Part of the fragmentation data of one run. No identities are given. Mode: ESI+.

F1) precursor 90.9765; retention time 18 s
# Ion m/z	abundance
79.018	100
81.033	42
84.011	14
88.023	27
90.977	87

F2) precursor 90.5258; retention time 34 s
# Ion m/z	abundance
79.018	100
88.023	50

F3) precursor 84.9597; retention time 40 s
# Ion m/z	abundance
84.960	100
85.028	8
85.040	14
85.047	11
85.065	8
85.076	11
85.084	5

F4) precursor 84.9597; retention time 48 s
# Ion m/z	abundance
84.960	100
85.029	8
85.040	10
85.047	11
85.065	5
85.076	12
85.084	2

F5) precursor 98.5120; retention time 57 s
# Ion m/z	abundance
77.999	8
87.004	100
90.948	12
96.009	10

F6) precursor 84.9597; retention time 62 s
# Ion m/z	abundance
84.960	100
85.029	9
85.040	10
85.047	9
85.065	5
85.076	11
85.084	2

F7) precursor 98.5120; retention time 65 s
# Ion m/z	abundance
77.999	10
87.004	100
90.948	10
96.009	10

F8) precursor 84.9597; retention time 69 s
# Ion m/z	abundance
84.960	100
85.029	11
85.040	9
85.047	7
85.065	5
85.076	9
85.084	2

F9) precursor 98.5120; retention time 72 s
# Ion m/z	abundance
77.999	9
81.070	2
87.004	100
90.948	13
96.009	9

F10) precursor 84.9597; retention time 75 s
# Ion m/z	abundance
84.960	100
85.028	8
85.040	11
85.048	10
85.065	3
85.076	8

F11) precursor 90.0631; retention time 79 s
# Ion m/z	abundance
79.018	100
87.004	4
88.023	47
90.063	19

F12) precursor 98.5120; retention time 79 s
# Ion m/z	abundance
77.999	11
87.004	100
90.948	12
96.009	12

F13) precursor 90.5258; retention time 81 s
# Ion m/z	abundance
79.018	100
88.023	32

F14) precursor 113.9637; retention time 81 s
# Ion m/z	abundance
79.054	2
86.060	32
90.948	100
91.057	16
96.081	5
97.028	5
97.065	4
108.958	27
113.964	35

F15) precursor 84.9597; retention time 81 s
# Ion m/z	abundance
84.960	100
85.029	7
85.040	10
85.047	8
85.065	4
85.076	10
85.084	2

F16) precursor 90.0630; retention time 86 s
# Ion m/z	abundance
79.018	100
88.023	47
90.063	7

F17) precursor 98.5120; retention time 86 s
# Ion m/z	abundance
77.999	11
87.004	100
90.948	10
96.009	11

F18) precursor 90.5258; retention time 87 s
# Ion m/z	abundance
79.018	100
88.023	44

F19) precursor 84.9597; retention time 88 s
# Ion m/z	abundance
84.960	100
85.028	10
85.040	10
85.048	8
85.065	4
85.076	11

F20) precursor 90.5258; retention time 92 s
# Ion m/z	abundance
79.018	100
88.023	49

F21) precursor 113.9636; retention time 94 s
# Ion m/z	abundance
79.054	3
86.060	28
90.948	100
91.057	33
96.044	3
96.081	4
97.065	3
97.101	3
108.958	32
113.964	40

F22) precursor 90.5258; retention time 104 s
# Ion m/z	abundance
79.018	100
86.071	2
88.023	41

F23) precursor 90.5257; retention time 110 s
# Ion m/z	abundance
79.018	100
88.023	57

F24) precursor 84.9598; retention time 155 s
# Ion m/z	abundance
84.960	100
85.029	5
85.040	20
85.047	4
85.076	18
85.084	3

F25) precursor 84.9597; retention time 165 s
# Ion m/z	abundance
84.960	100
85.040	17
85.047	5
85.065	4
85.076	19
85.084	3

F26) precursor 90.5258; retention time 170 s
# Ion m/z	abundance
79.018	100
88.023	42

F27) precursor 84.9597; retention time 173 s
# Ion m/z	abundance
84.960	100
85.029	5
85.040	22
85.048	13
85.065	3
85.076	20

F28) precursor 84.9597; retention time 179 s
# Ion m/z	abundance
84.960	100
85.028	7
85.040	20
85.048	11
85.076	14
85.084	3

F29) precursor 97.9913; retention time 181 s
# Ion m/z	abundance
87.004	100
90.947	20

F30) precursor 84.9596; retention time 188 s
# Ion m/z	abundance
77.936	3
84.960	100

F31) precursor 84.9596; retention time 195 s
# Ion m/z	abundance
84.960	100
85.029	11
85.040	21
85.048	5
85.065	2
85.076	16
85.084	3

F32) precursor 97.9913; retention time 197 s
# Ion m/z	abundance
77.891	11
87.004	100
90.948	15

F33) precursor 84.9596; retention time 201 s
# Ion m/z	abundance
84.960	100
85.028	4
85.040	22
85.048	5
85.065	4
85.076	21
85.084	5

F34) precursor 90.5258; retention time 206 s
# Ion m/z	abundance
76.515	23
79.018	100
79.267	5
88.023	38

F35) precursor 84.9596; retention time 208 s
# Ion m/z	abundance
84.960	100
85.029	5
85.040	24
85.047	6
85.065	4
85.076	24

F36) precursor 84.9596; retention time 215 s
# Ion m/z	abundance
84.960	100
85.028	3
85.040	22
85.048	7
85.065	5
85.076	25
85.084	4

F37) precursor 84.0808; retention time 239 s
# Ion m/z	abundance
84.045	100
84.081	47

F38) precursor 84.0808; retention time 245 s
# Ion m/z	abundance
84.045	100
84.081	54

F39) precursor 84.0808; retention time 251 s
# Ion m/z	abundance
77.591	4
84.081	100

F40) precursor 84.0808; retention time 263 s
# Ion m/z	abundance
82.022	4
84.081	100

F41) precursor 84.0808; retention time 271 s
# Ion m/z	abundance
78.636	4
84.081	100

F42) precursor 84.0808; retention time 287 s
# Ion m/z	abundance
82.327	3
84.081	100

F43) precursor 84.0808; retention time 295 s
# Ion m/z	abundance
84.045	100
84.081	54

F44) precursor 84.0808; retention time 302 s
# Ion m/z	abundance
77.770	5
84.081	100

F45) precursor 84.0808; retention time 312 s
# Ion m/z	abundance
76.484	3
84.081	100

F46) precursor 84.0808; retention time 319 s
# Ion m/z	abundance
84.045	100
84.056	13
84.081	73

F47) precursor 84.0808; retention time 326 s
# Ion m/z	abundance
84.045	100
84.056	20
84.081	77

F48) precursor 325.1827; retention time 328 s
# Ion m/z	abundance
83.086	4
93.070	28
95.086	10
107.086	10
109.101	5
111.080	4
120.987	4
139.076	4
153.091	4
157.086	6
181.068	50
181.104	5
193.105	5
195.084	16
261.167	42
265.272	10
307.172	57
325.180	100

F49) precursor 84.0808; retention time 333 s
# Ion m/z	abundance
84.045	98
84.056	24
84.081	100

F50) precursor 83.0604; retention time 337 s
# Ion m/z	abundance
82.945	47
83.049	25
83.061	100
83.086	3

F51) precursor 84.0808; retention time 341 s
# Ion m/z	abundance
84.045	100
84.056	21
84.081	65

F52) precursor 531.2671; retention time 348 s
# Ion m/z	abundance
240.103	4
282.149	14
324.196	95
339.116	7
381.163	16
531.267	100

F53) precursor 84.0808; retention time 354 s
# Ion m/z	abundance
83.159	2
84.045	100
84.081	40

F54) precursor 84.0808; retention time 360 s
# Ion m/z	abundance
75.338	6
81.135	8
84.081	100

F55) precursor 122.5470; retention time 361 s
# Ion m/z	abundance
79.018	100
88.023	46
95.049	8

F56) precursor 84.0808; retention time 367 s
# Ion m/z	abundance
84.045	100
84.056	16
84.081	38

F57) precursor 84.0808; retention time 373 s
# Ion m/z	abundance
79.203	6
84.081	100

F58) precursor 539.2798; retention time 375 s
# Ion m/z	abundance
235.040	17
327.229	100

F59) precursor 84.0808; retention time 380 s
# Ion m/z	abundance
84.045	100
84.056	16
84.081	39

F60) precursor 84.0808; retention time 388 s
# Ion m/z	abundance
81.985	5
84.081	100

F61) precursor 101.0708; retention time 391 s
# Ion m/z	abundance
84.045	5
101.071	100

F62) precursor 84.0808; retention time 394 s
# Ion m/z	abundance
84.045	100
84.056	27
84.081	55

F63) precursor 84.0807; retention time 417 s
# Ion m/z	abundance
84.045	40
84.056	30
84.081	100

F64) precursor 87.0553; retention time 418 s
# Ion m/z	abundance
87.055	100
87.064	13
87.092	11

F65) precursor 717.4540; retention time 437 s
# Ion m/z	abundance
119.085	4
171.997	2
184.073	17
200.776	3
298.726	3
335.122	4
336.124	3
347.776	3
363.214	5
377.231	10
680.032	3
717.454	100

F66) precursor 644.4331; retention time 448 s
# Ion m/z	abundance
130.065	61
234.091	11
248.106	3
249.115	2
261.115	4
263.129	2
264.138	20
271.122	5
276.102	5
276.138	19
351.150	6
376.157	4
391.180	7
393.196	100
403.180	4
435.206	3
484.322	3
644.433	26

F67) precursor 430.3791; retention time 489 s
# Ion m/z	abundance
90.977	5
136.088	5
137.096	2
149.096	2
158.964	4
163.112	2
164.083	43
165.091	98
166.094	5
177.091	3
205.122	13
226.951	4
430.380	100

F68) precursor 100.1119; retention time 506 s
# Ion m/z	abundance
83.086	31
100.112	100

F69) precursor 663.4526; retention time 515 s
# Ion m/z	abundance
327.078	31
383.140	50
439.203	66
495.266	100
551.328	53
607.391	33
663.455	7

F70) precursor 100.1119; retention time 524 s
# Ion m/z	abundance
83.086	31
100.112	100

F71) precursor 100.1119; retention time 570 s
# Ion m/z	abundance
83.086	22
100.112	100

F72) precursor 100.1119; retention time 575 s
# Ion m/z	abundance
83.086	25
100.112	100

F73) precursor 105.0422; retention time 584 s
# Ion m/z	abundance
91.923	5
105.045	100

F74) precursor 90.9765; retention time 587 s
# Ion m/z	abundance
79.018	100
84.946	8
88.004	79
88.023	42
89.002	25
90.977	40

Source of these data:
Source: Homo sapiens
MS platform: Q Exactive
Sample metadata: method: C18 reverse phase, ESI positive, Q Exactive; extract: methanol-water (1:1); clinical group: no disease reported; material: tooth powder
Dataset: phase2 1000 teeth
